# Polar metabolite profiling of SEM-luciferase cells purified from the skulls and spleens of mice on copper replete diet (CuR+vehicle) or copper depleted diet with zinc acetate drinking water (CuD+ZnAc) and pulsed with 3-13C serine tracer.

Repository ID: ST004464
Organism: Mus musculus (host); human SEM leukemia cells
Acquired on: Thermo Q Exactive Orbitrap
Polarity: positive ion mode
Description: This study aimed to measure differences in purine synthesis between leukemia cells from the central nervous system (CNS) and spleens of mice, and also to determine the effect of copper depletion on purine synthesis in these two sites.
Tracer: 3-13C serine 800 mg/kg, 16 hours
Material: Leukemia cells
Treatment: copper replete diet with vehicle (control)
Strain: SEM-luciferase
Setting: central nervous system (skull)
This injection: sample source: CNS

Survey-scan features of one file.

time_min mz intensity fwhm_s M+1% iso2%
9.87 380.149 3.1e5 90 - -
9.87 459.876 2.7e5 11 - -
9.87 161.992 2.6e5 31 - -
9.87 747.083 2.4e5 11 - -
9.87 438.195 2.2e5 78 - -
9.87 129.065 2.1e5 26 - -
9.87 140.070 2.0e5 47 - -
9.87 283.957 2.0e5 21 - -
9.87 533.354 1.5e5 44 - -
9.87 849.246 1.4e5 9 - -
9.87 335.082 1.3e5 10 - -
9.89 299.958 3.5e5 18 - -
9.89 487.030 2.3e5 7 - -
9.89 443.917 2.2e5 7 - -
9.89 255.058 1.7e5 16 - -
9.89 752.483 1.7e5 20 - -
9.89 186.148 1.4e5 8 - -
9.89 199.107 1.3e5 15 - -
9.89 543.041 1.3e5 9 - -
9.89 334.076 1.3e5 30 - -
9.91 185.989 3.8e5 25 - -
9.91 214.069 2.8e5 54 - -
9.91 489.331 1.2e5 13 - -
9.91 127.050 1.2e5 5 - -
9.93 319.147 5.7e5 13 - -
9.93 357.039 4.9e5 13 - -
9.93 290.136 4.7e5 13 - -
9.93 617.078 3.7e5 13 - -
9.93 307.054 2.5e5 41 - -
9.93 217.079 1.7e5 23 - -
9.93 498.045 1.7e5 9 - -
9.93 128.034 1.7e5 40 - -
9.93 845.411 1.7e5 15 - -
9.93 245.107 1.6e5 9 - -
9.93 506.224 1.4e5 6 - -
9.95 253.098 9.1e5 85 - -
9.95 402.034 3.4e5 13 - -
9.95 230.061 2.6e5 38 - -
9.95 347.058 2.6e5 25 - -
9.95 243.020 2.4e5 21 - -
